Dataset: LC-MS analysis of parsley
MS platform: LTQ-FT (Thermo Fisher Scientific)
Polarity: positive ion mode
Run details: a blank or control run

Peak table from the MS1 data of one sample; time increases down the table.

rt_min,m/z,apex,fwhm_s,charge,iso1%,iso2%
68.58,394.9431,6.1e3,11,-,-,-
68.62,341.2505,1.9e4,53,-,-,-
68.62,691.1394,1.4e4,9,-,-,-
68.62,552.9152,1.3e4,11,-,-,-
68.62,502.6516,9.0e3,11,-,-,-
68.62,789.8659,7.8e3,9,-,-,-
68.65,552.9012,1.4e4,19,-,-,-
68.65,502.6382,9.2e3,34,-,-,-
68.65,425.3125,5.4e3,17,-,-,-
68.69,552.9286,5.5e3,21,-,-,-
68.72,324.2069,1.1e4,13,1,21,-
68.76,789.8300,9.1e3,30,-,-,-
68.76,1105.7444,6.5e3,23,-,-,-
68.80,921.4617,5.9e3,23,-,-,-
68.83,614.3153,1.9e4,17,-,-,-
68.83,691.1022,1.6e4,28,-,-,-
68.83,394.9227,9.7e3,15,-,-,-
68.83,368.5944,6.7e3,13,-,-,-
68.83,460.7392,6.0e3,26,-,-,-
68.90,355.2298,6.1e3,43,-,-,-
68.94,614.3334,1.5e4,11,-,-,-
68.94,325.2555,5.4e3,49,-,-,-
69.01,327.2712,1.6e4,30,-,-,-
69.01,552.8840,1.5e4,30,-,-,-
69.01,324.2068,1.4e4,15,-,-,-
69.04,502.6230,9.9e3,30,-,-,-
69.04,394.9195,7.5e3,23,-,-,-
69.04,368.5922,6.4e3,30,-,-,-
69.08,1382.1546,7.5e3,9,-,-,-
69.15,368.6025,5.7e3,21,-,-,-
69.19,921.4755,5.4e3,15,-,-,-
69.22,614.3479,8.7e3,8,-,-,-
69.22,691.1414,8.2e3,17,-,-,-
69.29,512.2725,9.1e3,51,-,-,-
69.36,614.3120,1.8e4,11,-,-,-
69.36,552.8813,1.6e4,23,-,-,-
69.36,691.0957,1.5e4,17,-,-,-
69.36,502.6205,1.1e4,26,-,-,-
69.36,789.8228,9.2e3,8,-,-,-
69.36,394.9199,8.2e3,13,-,-,-
69.36,921.4545,6.4e3,21,-,-,-
69.36,368.5920,6.2e3,21,-,-,-
69.36,425.2980,6.2e3,15,-,-,-
69.40,614.2980,1.7e4,13,-,-,-
69.40,552.8707,1.6e4,13,-,-,-
69.40,691.0820,1.5e4,13,-,-,-
69.40,502.6099,1.0e4,6,-,-,-
69.40,368.5832,5.5e3,6,-,-,-
69.43,381.2429,7.2e3,66,-,-,-
69.43,357.2453,6.5e3,28,-,-,-
69.47,355.2296,5.5e3,9,-,-,-
69.50,552.9065,1.1e4,19,-,-,-
69.50,502.6394,8.7e3,17,-,-,-
69.50,1382.1955,7.0e3,9,-,-,-
69.50,325.2556,6.0e3,43,-,-,-
69.54,691.1260,1.2e4,11,-,-,-
69.54,614.3486,8.1e3,6,-,-,-
69.54,789.8561,7.3e3,11,-,-,-
69.58,394.9188,7.2e3,17,-,-,-
69.61,324.2069,1.2e4,66,-,-,-
69.68,327.2712,1.5e4,17,-,-,-
69.68,394.9295,6.8e3,21,-,-,-
69.76,502.6317,1.0e4,56,-,-,-
69.76,368.5978,5.7e3,38,-,-,-
69.79,691.1124,1.4e4,24,-,-,-
69.79,789.8391,9.1e3,22,-,-,-
69.83,614.3033,1.6e4,11,-,-,-
69.83,502.6154,9.3e3,11,-,-,-
69.83,355.2298,8.0e3,32,-,-,-
69.83,394.9125,7.5e3,13,-,-,-
69.86,1105.7540,6.8e3,28,-,-,-
69.90,394.9250,8.2e3,47,-,-,-
69.90,368.5927,5.8e3,19,-,-,-
69.97,327.2712,1.6e4,15,-,-,-
70.01,614.3307,1.5e4,13,-,-,-
70.04,325.2555,6.7e3,15,-,-,-
70.08,1343.8781,6.2e3,54,-,-,-
70.11,1348.9184,5.8e3,19,-,-,-
70.15,614.3219,2.0e4,52,-,-,-
70.15,1382.1678,8.0e3,58,-,-,-
70.15,614.3392,7.1e3,15,-,-,-
70.15,264.0901,6.8e3,24,-,-,-
70.18,552.8939,1.8e4,13,-,-,-
70.18,691.1071,1.7e4,15,-,-,-
70.18,502.6331,1.1e4,26,-,-,-
70.18,394.9251,8.8e3,64,-,-,-
70.18,358.3678,7.2e3,39,-,-,-
70.18,1105.7543,7.0e3,9,-,-,-
70.18,425.3032,6.7e3,26,-,-,-
70.18,460.7429,6.6e3,28,-,-,-
70.18,921.4659,6.5e3,60,-,-,-
70.18,368.5986,5.9e3,18,-,-,-
70.22,614.2917,1.9e4,11,-,-,-
70.22,368.5802,6.4e3,18,-,-,-
70.22,425.2842,6.3e3,28,-,-,-
70.25,223.0637,5.7e3,30,-,-,-
70.30,552.8730,1.6e4,18,-,-,-
70.33,368.5851,5.3e3,26,-,-,-
70.37,327.2712,1.6e4,16,-,-,-
70.37,395.2221,6.1e3,82,-,-,-
70.37,228.1958,6.1e3,15,-,-,-
70.41,614.3039,1.8e4,18,-,-,-
70.41,691.0896,1.6e4,20,-,-,-
70.41,324.2068,1.2e4,18,1,23,-
70.41,1105.7193,6.9e3,11,-,-,-
70.41,552.8594,6.5e3,11,-,-,-
70.44,512.2726,8.6e3,82,1,34,-
70.44,921.4411,6.1e3,20,-,-,-
70.51,394.9290,6.5e3,21,-,-,-
70.55,552.8815,1.7e4,28,-,-,-
70.55,502.6200,1.1e4,23,-,-,-
70.55,342.2538,5.3e3,37,-,-,-
70.58,394.9179,8.8e3,47,-,-,-
70.58,460.7364,6.6e3,23,-,-,-
70.58,425.2957,6.3e3,32,-,-,-
70.69,691.0930,1.5e4,6,-,-,-
70.69,789.8151,9.0e3,28,-,-,-
70.69,325.2555,7.4e3,33,-,-,-
70.73,324.2069,1.1e4,19,-,-,-
70.76,395.2220,5.4e3,26,-,-,-
70.80,327.2713,1.9e4,68,1,20,-
70.80,614.3243,1.6e4,11,-,-,-
70.80,502.6258,9.8e3,72,-,-,-
70.80,358.3676,6.6e3,11,-,-,-
70.80,921.4690,5.9e3,15,-,-,-
70.83,552.9046,1.0e4,8,-,-,-
70.83,614.3385,9.8e3,15,-,-,-
70.83,394.9339,5.4e3,17,-,-,-
70.90,614.3087,1.9e4,13,-,-,-
70.90,691.0943,1.5e4,17,-,-,-
70.90,368.5905,5.8e3,47,-,-,-
70.90,921.4443,5.5e3,17,-,-,-
70.94,357.2454,5.5e3,122,-,-,-
71.01,425.3111,5.4e3,26,-,-,-
71.04,614.2994,1.3e4,8,-,-,-
71.04,691.0829,1.2e4,13,-,-,-
71.04,552.8698,1.1e4,9,-,-,-
71.04,691.0702,6.6e3,13,-,-,-
71.08,343.2661,1.5e4,167,-,-,-
71.08,325.2556,6.5e3,30,-,-,-
71.15,614.3290,1.8e4,15,-,-,-
71.15,552.9020,1.7e4,30,-,-,-
71.15,691.1181,1.6e4,15,-,-,-
71.15,502.6388,1.1e4,15,-,-,-
71.15,358.3677,8.0e3,30,-,-,-
71.15,1382.1843,7.5e3,28,-,-,-
71.15,1105.7575,6.5e3,26,-,-,-
71.22,368.5954,5.7e3,53,-,-,-
71.26,614.3189,1.8e4,24,-,-,-
71.26,552.8857,1.5e4,17,-,-,-
71.26,789.8308,9.2e3,19,-,-,-
71.29,502.6307,9.2e3,26,-,-,-
71.29,394.9256,6.8e3,15,-,-,-
71.29,376.2875,6.0e3,83,-,-,-
71.37,614.3397,1.9e4,15,-,-,-
71.37,502.6436,1.1e4,8,-,-,-
71.37,359.2610,8.7e3,182,-,-,-
71.37,394.9361,7.9e3,13,-,-,-
71.37,325.2555,6.6e3,19,-,-,-
71.40,324.2069,1.2e4,38,-,-,-
71.51,691.1140,1.7e4,9,-,-,-
71.51,502.6350,1.2e4,9,-,-,-
71.51,394.9301,9.6e3,9,-,-,-
71.51,1105.7602,7.4e3,9,-,-,-
71.51,460.7493,7.4e3,11,-,-,-
71.51,368.6016,7.3e3,21,-,-,-
71.51,425.3088,7.0e3,13,-,-,-
71.51,921.4752,6.4e3,9,-,-,-
71.58,552.8850,1.7e4,23,-,-,-
71.58,425.3013,6.4e3,51,-,-,-
71.58,355.2297,5.9e3,34,-,-,-
71.62,327.2713,2.0e4,54,-,-,-
71.62,614.2986,1.4e4,19,-,-,-
71.62,691.0829,1.4e4,15,-,-,-
71.62,394.9186,8.2e3,11,-,-,-
71.62,358.3677,7.7e3,26,-,-,-
71.62,1348.9179,5.4e3,19,-,-,-
71.62,460.7388,5.4e3,23,-,-,-
71.65,368.5901,6.4e3,13,-,-,-
71.69,691.0924,1.6e4,15,-,-,-
71.69,394.9224,5.2e3,19,-,-,-
71.72,552.8731,1.4e4,23,-,-,-
71.72,502.6125,9.4e3,28,-,-,-
71.72,325.2554,5.8e3,17,-,-,-
71.72,249.2060,5.3e3,49,-,-,-
71.76,343.2661,1.5e4,26,1,23,-
71.79,381.2429,1.2e4,92,-,-,-
71.83,691.1010,1.5e4,19,-,-,-
71.86,789.8376,9.1e3,19,-,-,-
71.86,1105.7569,6.8e3,19,-,-,-
71.90,552.8602,8.6e3,11,-,-,-
71.97,614.3376,1.6e4,11,-,-,-
71.97,552.9058,1.4e4,13,-,-,-
71.97,691.1276,1.4e4,6,-,-,-
71.97,325.2556,7.4e3,19,-,-,-
71.97,789.8623,7.3e3,8,-,-,-
72.04,394.9124,8.9e3,21,-,-,-
72.07,324.2068,1.3e4,58,-,-,-
72.07,789.8129,1.0e4,11,-,-,-
72.11,358.3678,8.6e3,30,-,-,-
72.11,394.9256,7.3e3,38,-,-,-
72.14,387.1740,9.4e3,11,1,31,-
72.14,404.2001,5.8e3,11,-,-,-
72.14,267.1216,5.8e3,19,-,-,-
72.14,381.2429,5.6e3,11,-,-,-
72.18,614.2838,1.0e4,15,-,-,-
72.18,789.7984,8.2e3,17,-,-,-
72.18,1105.7010,7.0e3,6,-,-,-
72.21,789.8248,1.1e4,23,-,-,-
72.21,325.2553,5.5e3,16,-,-,-
72.25,691.1006,2.0e4,21,-,-,-
72.25,502.6251,1.4e4,13,-,-,-
72.25,394.9203,1.1e4,10,-,-,-
72.25,1382.1561,9.7e3,19,-,-,-
72.25,1105.7371,8.5e3,48,-,-,-
72.25,368.5942,8.4e3,31,-,-,-
72.25,921.4557,8.1e3,10,-,-,-
72.25,425.3007,7.1e3,45,-,-,-
72.28,552.8896,1.6e4,14,-,-,-
72.28,502.6271,1.0e4,12,-,-,-
72.32,389.1870,7.3e3,10,-,-,-
72.35,614.3239,1.9e4,14,-,-,-
72.35,394.9295,7.9e3,14,-,-,-
72.35,385.1644,6.4e3,36,-,-,-
72.38,502.6359,9.0e3,12,-,-,-
72.38,406.2136,8.5e3,26,-,-,-
72.38,552.9193,5.5e3,8,-,-,-
72.41,789.8094,1.4e4,20,-,-,-
72.41,394.9107,1.2e4,8,-,-,-
72.44,387.1740,1.8e4,18,1,35,-
72.44,502.6153,1.6e4,10,-,-,-
72.44,368.5849,9.0e3,26,-,-,-
72.44,921.4416,8.2e3,18,-,-,-
72.44,425.2916,8.2e3,16,-,-,-
72.44,426.1393,7.0e3,28,-,-,-
72.51,404.2002,1.4e4,24,1,35,28
72.51,394.9014,1.1e4,14,-,-,-
72.51,433.2412,1.0e4,40,-,-,-
72.51,285.1331,9.5e3,16,-,-,-
72.51,614.2734,8.2e3,16,-,-,-
72.51,486.0971,7.3e3,22,-,-,-
72.51,345.2818,6.7e3,42,-,-,-
72.51,691.0460,5.8e3,18,-,-,-
72.51,487.1045,5.7e3,26,-,-,-
72.51,394.8956,5.4e3,14,-,-,-
72.54,502.6031,1.4e4,16,-,-,-
72.54,489.2272,9.6e3,18,1,47,-
72.54,368.5778,7.8e3,10,-,-,-
72.54,425.2813,7.7e3,22,-,-,-
72.54,1123.4110,6.5e3,22,-,-,-
72.54,409.1556,5.4e3,30,-,-,-
72.58,789.7974,1.3e4,10,-,-,-
72.58,1105.6976,1.0e4,10,-,-,-
72.58,512.2726,9.4e3,137,-,-,-
72.58,767.4162,5.7e3,38,-,-,-
72.61,271.1877,1.5e4,20,1,23,-
72.61,343.2661,1.4e4,26,-,-,-
72.61,359.2609,7.2e3,24,-,-,-
72.61,762.4614,6.5e3,22,-,-,-
72.65,502.6092,1.3e4,22,-,-,-
72.65,404.2002,1.1e4,10,-,-,-
72.65,552.8511,8.4e3,22,-,-,-
72.65,368.5798,6.5e3,18,-,-,-
72.65,502.5942,6.2e3,12,-,-,-
72.68,253.0857,1.2e4,12,-,-,-
72.71,691.1118,1.8e4,12,-,-,-
72.71,419.2255,5.3e3,46,-,-,-
72.77,358.3676,7.0e3,39,-,-,-
72.80,249.2047,1.0e4,35,-,-,-
72.80,324.2068,1.0e4,24,1,36,-
72.80,359.2608,8.1e3,11,-,-,-
72.84,327.2712,1.7e4,42,-,-,-
72.90,343.2661,1.2e4,14,-,-,-
72.94,921.4665,1.9e4,12,-,-,-
72.94,368.5957,1.7e4,12,-,-,-
72.94,425.3006,1.6e4,10,-,-,-
72.97,341.2504,2.0e4,12,-,-,-
72.97,394.9290,1.8e4,16,-,-,-
73.07,327.5283,1.5e4,15,-,-,-
73.11,327.5392,1.6e4,29,-,-,-
73.11,533.1242,1.4e4,23,-,-,-
73.14,749.4242,2.0e4,16,-,-,-
73.14,251.0702,1.7e4,9,-,-,-
73.17,502.6475,1.4e4,21,-,-,-
73.17,614.3485,1.2e4,19,-,-,-
73.20,253.0951,1.2e4,15,-,-,-
73.22,327.5482,1.8e4,17,-,-,-
73.25,127.3349,2.0e4,11,-,-,-
73.25,253.0757,1.5e4,16,-,-,-
73.29,327.5540,1.9e4,21,-,-,-
73.29,341.2499,1.8e4,12,-,-,-
73.29,849.0712,1.7e4,31,-,-,-
73.29,253.1018,1.3e4,20,-,-,-
73.29,253.0682,7.8e3,11,-,-,-
73.32,519.3373,2.0e4,11,-,-,-
73.35,253.0984,1.2e4,16,-,-,-
73.38,254.0924,1.9e4,29,-,-,-
73.38,253.1144,1.1e4,29,-,-,-
73.42,606.0903,1.7e4,14,-,-,-
73.42,837.2079,1.3e4,12,-,-,-
73.59,614.3257,1.8e4,7,-,-,-
73.59,324.2065,1.3e4,24,-,-,-
73.59,394.9274,9.4e3,36,-,-,-
73.65,512.2725,1.8e4,38,-,-,-
73.78,471.2455,6.8e3,53,-,-,-
73.82,502.6308,1.4e4,26,-,-,-
73.82,921.4639,7.5e3,40,-,-,-
73.82,355.2297,6.5e3,38,-,-,-
73.85,198.1853,5.4e3,12,-,-,-
73.89,614.3237,2.0e4,10,-,-,-
73.89,789.8393,9.7e3,10,-,-,-
73.89,330.3364,6.4e3,10,-,-,-
73.89,325.2550,6.1e3,24,-,-,-
73.92,345.2816,5.2e3,16,-,-,-
73.95,324.2068,1.1e4,28,1,31,-
73.95,325.2556,7.6e3,31,-,-,-
74.02,359.2610,8.1e3,39,-,-,-
74.05,614.2935,1.9e4,10,-,-,-
74.05,552.8657,1.7e4,8,-,-,-
74.05,425.2848,5.6e3,10,-,-,-
74.08,323.2397,5.3e3,82,-,-,-
74.12,358.3676,9.5e3,77,-,-,-
74.15,387.1801,1.3e4,23,1,23,-
74.15,789.8154,1.0e4,29,-,-,-
74.15,1382.1371,9.0e3,10,-,-,-
74.15,394.9146,8.7e3,15,-,-,-
74.15,368.5886,6.6e3,22,-,-,-
74.19,691.0911,1.7e4,19,-,-,-
74.22,552.8686,2.0e4,17,-,-,-
74.22,691.0791,1.8e4,14,-,-,-
74.22,502.6073,1.4e4,8,-,-,-
74.22,789.8015,1.0e4,17,-,-,-
74.22,394.9088,1.0e4,16,-,-,-
74.22,368.5813,8.1e3,13,-,-,-
74.29,1105.7396,7.6e3,16,-,-,-
74.33,325.2554,7.6e3,12,-,-,-
74.33,342.2536,6.6e3,35,-,-,-
74.33,328.2744,5.9e3,41,-,-,-
74.36,324.2067,1.1e4,25,-,-,-
74.36,355.2296,6.5e3,23,-,-,-
74.46,614.3345,2.0e4,14,-,-,-
74.46,552.9024,1.9e4,18,-,-,-
74.46,691.1223,1.7e4,12,-,-,-
74.46,502.6393,1.2e4,23,-,-,-
74.46,789.8508,9.5e3,14,-,-,-
74.46,394.9327,8.0e3,31,-,-,-
74.46,921.4836,6.8e3,19,-,-,-
74.46,425.3128,6.2e3,12,-,-,-
74.46,376.2876,6.1e3,61,-,-,-
74.60,691.0980,1.9e4,11,-,-,-
74.60,1382.1667,9.2e3,35,-,-,-
74.60,425.2997,6.1e3,37,-,-,-
74.60,345.2815,5.7e3,40,-,-,-
74.63,552.8773,1.9e4,15,-,-,-
74.71,254.0891,1.5e4,18,-,-,-
74.74,691.1111,1.8e4,28,-,-,-
74.74,502.6321,1.3e4,10,-,-,-
74.74,789.8356,1.1e4,37,-,-,-
74.74,921.4653,7.6e3,35,-,-,-
74.77,325.2556,8.0e3,23,-,-,-
74.77,368.5986,6.0e3,41,-,-,-
74.77,357.2454,5.6e3,33,-,-,-
74.81,614.2927,1.9e4,10,-,-,-
74.81,691.0807,1.7e4,16,-,-,-
74.81,552.8651,1.6e4,8,-,-,-
74.81,502.6050,1.1e4,12,-,-,-
74.81,394.9072,9.5e3,21,-,-,-
74.81,355.2297,6.8e3,25,-,-,-
74.81,368.5812,5.8e3,14,-,-,-
74.84,394.9182,9.8e3,25,-,-,-
74.84,342.2536,6.4e3,21,-,-,-
74.87,325.2556,7.2e3,11,-,-,-
74.91,502.6126,9.8e3,15,-,-,-
74.91,789.8028,9.4e3,23,-,-,-
74.91,394.9127,7.6e3,13,-,-,-
74.94,614.2989,1.4e4,17,-,-,-
74.94,552.8735,1.3e4,17,-,-,-
75.01,552.8800,1.6e4,21,-,-,-
75.05,502.6174,1.0e4,13,-,-,-
75.05,368.5894,6.2e3,13,-,-,-
75.05,1348.9183,6.1e3,43,-,-,-
75.08,381.2429,1.3e4,86,-,-,-
75.08,376.2876,6.4e3,15,-,-,-
75.12,552.8877,2.0e4,27,-,-,-
75.12,691.1028,1.8e4,23,-,-,-
75.12,502.6258,1.3e4,23,-,-,-
75.16,343.2661,1.9e4,152,1,26,-
75.16,324.2068,1.3e4,64,-,-,-
75.16,394.9229,1.1e4,23,-,-,-
75.16,359.2610,9.8e3,54,-,-,-
75.16,368.5954,8.1e3,25,-,-,-
75.16,425.3011,7.5e3,27,-,-,-
75.16,460.7405,7.5e3,19,-,-,-
75.22,691.1193,1.8e4,31,-,-,-
75.22,789.8426,1.1e4,29,-,-,-
75.22,394.9319,9.6e3,27,-,-,-
75.22,368.6019,7.9e3,41,-,-,-
75.22,425.3101,7.6e3,29,-,-,-
75.22,460.7509,6.9e3,41,-,-,-
75.25,614.3468,1.3e4,8,-,-,-
